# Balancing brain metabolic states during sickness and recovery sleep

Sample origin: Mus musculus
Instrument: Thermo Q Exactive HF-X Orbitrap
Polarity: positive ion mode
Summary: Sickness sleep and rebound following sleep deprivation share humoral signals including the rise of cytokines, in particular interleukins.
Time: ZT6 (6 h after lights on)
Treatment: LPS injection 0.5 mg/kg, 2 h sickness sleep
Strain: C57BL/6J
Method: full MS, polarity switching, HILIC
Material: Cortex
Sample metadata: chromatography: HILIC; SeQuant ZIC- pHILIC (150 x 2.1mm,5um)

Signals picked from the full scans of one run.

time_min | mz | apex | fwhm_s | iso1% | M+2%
11.14 | 194.0005 | 3.8e6 | 6 | - | -
11.14 | 212.0892 | 6.5e5 | 11 | - | -
11.14 | 714.5572 | 3.0e5 | 8 | - | -
11.14 | 196.0802 | 2.5e5 | 63 | - | -
11.14 | 122.0963 | 2.3e5 | 42 | - | -
11.16 | 193.9930 | 1.4e6 | 15 | - | -
11.16 | 259.9662 | 4.8e5 | 130 | - | -
11.16 | 213.0946 | 4.3e5 | 230 | - | -
11.18 | 98.9841 | 4.3e6 | 10 | - | -
11.18 | 205.1545 | 1.0e6 | 11 | - | -
11.18 | 176.2888 | 3.4e5 | 9 | - | -
11.20 | 176.0555 | 1.8e6 | 56 | - | -
11.20 | 188.1154 | 9.9e5 | 8 | 22 | -
11.22 | 621.5676 | 3.4e5 | 10 | - | -
11.24 | 176.9430 | 3.1e5 | 13 | - | -
11.26 | 104.0981 | 7.4e5 | 4 | - | -
11.26 | 714.7249 | 4.6e5 | 13 | - | -
11.26 | 259.0211 | 4.4e5 | 8 | - | -
11.26 | 119.0896 | 4.2e5 | 299 | - | -
11.27 | 176.9907 | 2.2e6 | 11 | - | -
11.27 | 104.1152 | 9.6e5 | 6 | - | -
11.27 | 105.1039 | 4.1e5 | 6 | - | -
11.29 | 176.9675 | 2.2e6 | 7 | - | -
11.29 | 235.9662 | 6.1e5 | 294 | - | -
11.29 | 211.0964 | 2.9e5 | 16 | - | -
11.31 | 392.9146 | 2.8e5 | 11 | - | -
11.31 | 619.9946 | 2.6e5 | 10 | - | -
11.33 | 444.0309 | 8.0e5 | 10 | - | -
11.33 | 354.9140 | 3.6e5 | 27 | - | -
11.33 | 148.0967 | 3.5e5 | 88 | - | -
11.33 | 517.4286 | 2.9e5 | 29 | - | -
11.33 | 131.1178 | 2.6e5 | 27 | - | -
11.35 | 176.9918 | 7.3e5 | 9 | - | -
11.35 | 105.1040 | 6.8e5 | 7 | - | -
11.35 | 146.9803 | 5.2e5 | 398 | - | -
11.35 | 714.8906 | 3.5e5 | 7 | - | -
11.37 | 136.1049 | 2.9e5 | 25 | - | -
11.40 | 195.9770 | 6.4e5 | 30 | - | -
11.42 | 124.0869 | 2.5e6 | 12 | - | -
11.42 | 104.0987 | 8.0e5 | 8 | - | -
11.42 | 147.0287 | 3.7e5 | 9 | - | -
11.42 | 178.9503 | 2.7e5 | 19 | - | -
11.44 | 135.1015 | 3.0e6 | 45 | - | -
11.44 | 129.0182 | 5.7e5 | 9 | - | -
11.44 | 176.9808 | 4.7e5 | 9 | - | -
11.44 | 659.7458 | 4.0e5 | 13 | - | -
11.46 | 139.0026 | 6.0e5 | 7 | - | -
11.48 | 98.9841 | 2.8e6 | 16 | - | -
11.48 | 212.0889 | 5.2e5 | 16 | - | -
11.48 | 265.1115 | 5.1e5 | 13 | - | -
11.50 | 194.0844 | 4.1e6 | 8 | - | -
11.50 | 132.1019 | 2.4e6 | 76 | - | -
11.50 | 176.9669 | 1.8e6 | 6 | - | -
11.52 | 414.8618 | 5.6e5 | 32 | - | -
11.54 | 614.7718 | 4.9e5 | 10 | 32 | 36
11.54 | 516.9667 | 3.2e5 | 10 | - | -
11.54 | 406.1453 | 3.0e5 | 7 | - | -
11.55 | 322.9924 | 1.7e6 | 9 | - | -
11.55 | 341.0030 | 7.9e5 | 9 | - | -
11.55 | 659.8230 | 2.8e5 | 13 | - | -
11.57 | 122.0811 | 2.8e6 | 15 | - | -
11.57 | 224.0763 | 3.4e5 | 7 | - | -
11.59 | 104.0705 | 5.5e6 | 8 | - | -
11.59 | 128.1069 | 2.6e6 | 8 | - | -
11.59 | 306.0751 | 3.1e5 | 11 | - | -
11.61 | 333.9402 | 7.7e5 | 9 | - | -
11.61 | 276.1955 | 6.9e5 | 393 | - | -
11.61 | 352.9226 | 6.6e5 | 36 | - | -
11.61 | 316.9136 | 5.2e5 | 10 | - | -
11.61 | 212.0704 | 4.1e5 | 63 | - | -
11.61 | 492.8775 | 3.4e5 | 9 | - | -
11.63 | 124.0869 | 2.3e6 | 7 | 9 | -
11.65 | 176.9668 | 1.5e6 | 34 | - | -
11.65 | 193.9935 | 6.4e5 | 22 | - | -
11.65 | 212.0901 | 4.5e5 | 16 | - | -
11.67 | 130.0498 | 2.7e6 | 7 | - | -
11.67 | 175.1441 | 1.1e6 | 11 | - | -
11.67 | 176.9625 | 3.4e5 | 4 | - | -
11.68 | 176.9515 | 1.2e6 | 6 | - | -
11.68 | 176.9636 | 7.2e5 | 11 | - | -
11.70 | 104.0705 | 5.4e6 | 6 | - | -
11.70 | 176.9580 | 2.9e5 | 4 | - | -
11.72 | 464.0809 | 5.3e6 | 9 | 13 | 3
11.72 | 128.1069 | 2.6e6 | 24 | - | -
11.74 | 74.0600 | 5.9e5 | 215 | - | -
11.74 | 424.1013 | 2.5e5 | 7 | - | -
11.76 | 126.0549 | 2.8e5 | 132 | - | -
11.78 | 397.9201 | 3.5e5 | 48 | - | -
11.80 | 104.0705 | 5.8e6 | 15 | - | -
11.80 | 194.0844 | 4.5e6 | 37 | - | -
11.80 | 122.0811 | 2.8e6 | 9 | - | -
11.80 | 176.9902 | 1.4e6 | 10 | - | -
11.80 | 212.1205 | 3.9e5 | 38 | - | -
11.83 | 98.9841 | 2.3e6 | 19 | - | -
11.83 | 176.9513 | 1.2e6 | 6 | - | -
11.83 | 275.9430 | 8.5e5 | 17 | - | -
11.83 | 321.9122 | 8.0e5 | 19 | - | -
11.83 | 258.9165 | 5.7e5 | 19 | - | -
11.83 | 212.0901 | 3.9e5 | 22 | - | -
11.83 | 178.1335 | 3.3e5 | 25 | - | -
11.85 | 135.1015 | 3.0e6 | 8 | - | -
11.85 | 217.1069 | 2.7e6 | 268 | - | -
11.85 | 124.0869 | 2.5e6 | 15 | - | -
11.85 | 176.9673 | 1.2e6 | 7 | - | -
11.85 | 173.0808 | 1.0e6 | 400 | - | -
11.85 | 456.8495 | 2.7e5 | 31 | - | -
11.87 | 434.8803 | 4.3e5 | 15 | - | -
11.87 | 194.0180 | 3.2e5 | 10 | - | -
11.87 | 632.8132 | 2.6e5 | 27 | - | -
11.89 | 122.0811 | 2.7e6 | 6 | - | -
11.89 | 203.1501 | 2.4e6 | 11 | 7 | -
11.89 | 176.9522 | 1.2e6 | 8 | - | -
11.89 | 176.9569 | 4.3e5 | 7 | - | -
11.89 | 352.8810 | 3.5e5 | 15 | - | -
11.93 | 334.9239 | 5.4e5 | 43 | - | -
11.93 | 406.1449 | 4.4e5 | 10 | - | -
11.93 | 95.9965 | 3.3e5 | 4 | - | -
11.96 | 510.8880 | 3.1e5 | 103 | - | -
11.96 | 351.9507 | 2.6e5 | 26 | - | -
11.98 | 176.9901 | 1.3e6 | 15 | - | -
11.98 | 341.0029 | 1.2e6 | 9 | - | -
11.98 | 352.9881 | 3.6e5 | 15 | - | -
11.98 | 692.9300 | 3.2e5 | 8 | - | -
12.00 | 176.9507 | 7.1e5 | 3 | - | -
12.00 | 516.9665 | 4.6e5 | 9 | - | -
12.00 | 358.0292 | 2.3e5 | 9 | - | -
12.02 | 98.9841 | 2.0e6 | 6 | - | -
12.02 | 95.9965 | 3.0e5 | 4 | - | -
12.04 | 176.9757 | 1.5e6 | 76 | - | -
12.04 | 352.9466 | 5.3e5 | 22 | - | -
12.06 | 132.1018 | 2.2e6 | 16 | - | -
12.06 | 238.0238 | 4.6e5 | 15 | - | -
12.08 | 76.0756 | 2.5e5 | 15 | - | -
12.10 | 193.9755 | 4.9e5 | 12 | - | -
12.11 | 130.0498 | 2.9e6 | 9 | - | -
12.11 | 352.8812 | 3.6e5 | 18 | - | -
12.13 | 176.9525 | 1.1e6 | 10 | - | -
12.13 | 176.9841 | 3.3e5 | 21 | - | -
12.15 | 104.0705 | 4.6e6 | 12 | - | -
12.15 | 122.0811 | 2.7e6 | 18 | - | -
12.17 | 176.9670 | 1.3e6 | 21 | - | -
12.19 | 176.9899 | 1.1e6 | 34 | - | -
12.19 | 176.9770 | 6.8e5 | 62 | - | -
12.21 | 98.9841 | 2.0e6 | 17 | - | -
12.21 | 95.9965 | 3.1e5 | 12 | - | -
12.21 | 176.9503 | 3.1e5 | 7 | - | -
12.23 | 135.1015 | 3.0e6 | 13 | - | -
12.23 | 176.9668 | 1.3e6 | 30 | - | -
12.23 | 130.0862 | 1.1e6 | 12 | - | -
12.23 | 352.9230 | 6.6e5 | 44 | - | -
12.23 | 212.0891 | 5.1e5 | 40 | - | -
12.23 | 84.0808 | 3.4e5 | 12 | - | -
12.24 | 194.0193 | 4.3e5 | 30 | - | -
12.24 | 352.9880 | 3.3e5 | 58 | - | -
12.28 | 135.1015 | 2.8e6 | 10 | - | -
12.28 | 122.0811 | 2.8e6 | 6 | - | -
12.28 | 176.9542 | 3.7e5 | 8 | - | -
12.30 | 104.0705 | 5.8e6 | 13 | - | -
12.30 | 194.0844 | 4.2e6 | 12 | - | -
12.30 | 124.0869 | 2.1e6 | 24 | - | -
12.30 | 176.9797 | 3.1e5 | 34 | - | -
12.32 | 352.9469 | 5.2e5 | 53 | - | -
12.36 | 193.1335 | 3.6e5 | 292 | - | -
12.38 | 133.1052 | 2.4e5 | 74 | - | -
12.39 | 122.0811 | 3.0e6 | 10 | - | -
12.39 | 86.0600 | 2.1e6 | 35 | - | -
12.39 | 98.9841 | 1.9e6 | 7 | - | -
12.39 | 103.0865 | 6.8e5 | 12 | - | -
12.39 | 100.1120 | 4.3e5 | 21 | - | -
12.41 | 128.1069 | 2.5e6 | 42 | - | -
12.41 | 124.0869 | 2.3e6 | 9 | - | -
12.41 | 401.8786 | 4.2e5 | 18 | - | -
12.41 | 172.1160 | 3.7e5 | 46 | - | -
12.41 | 355.9090 | 3.4e5 | 15 | - | -
12.41 | 176.9572 | 2.8e5 | 9 | - | -
12.41 | 536.8158 | 2.7e5 | 18 | - | -
12.41 | 95.9964 | 2.4e5 | 8 | - | -
12.43 | 193.9929 | 6.2e5 | 31 | - | -
12.45 | 130.0498 | 2.6e6 | 17 | - | -
12.47 | 104.0705 | 5.6e6 | 4 | - | -
12.47 | 132.1018 | 2.7e6 | 19 | - | -
12.47 | 98.9841 | 2.1e6 | 6 | - | -
12.47 | 119.0854 | 2.8e5 | 40 | - | -
12.49 | 176.9668 | 1.3e6 | 24 | - | -
12.51 | 130.0498 | 2.5e6 | 8 | - | -
12.51 | 352.9230 | 6.7e5 | 46 | - | -
12.51 | 193.9926 | 4.9e5 | 19 | - | -
12.51 | 212.0892 | 4.8e5 | 35 | - | -
12.53 | 104.0705 | 5.3e6 | 4 | - | -
12.53 | 352.9235 | 6.3e5 | 37 | - | -
12.53 | 212.0899 | 5.2e5 | 29 | - | -
12.53 | 212.0694 | 3.6e5 | 31 | - | -
12.53 | 352.8799 | 3.5e5 | 33 | - | -
12.54 | 176.9517 | 1.0e6 | 26 | - | -
12.54 | 191.1389 | 8.4e5 | 11 | - | -
12.62 | 193.9754 | 3.7e5 | 33 | - | -
12.66 | 122.0811 | 3.0e6 | 34 | - | -
12.66 | 130.0498 | 2.2e6 | 16 | - | -
12.69 | 322.0764 | 1.8e6 | 8 | 10 | -
12.69 | 176.9918 | 2.4e5 | 6 | - | -
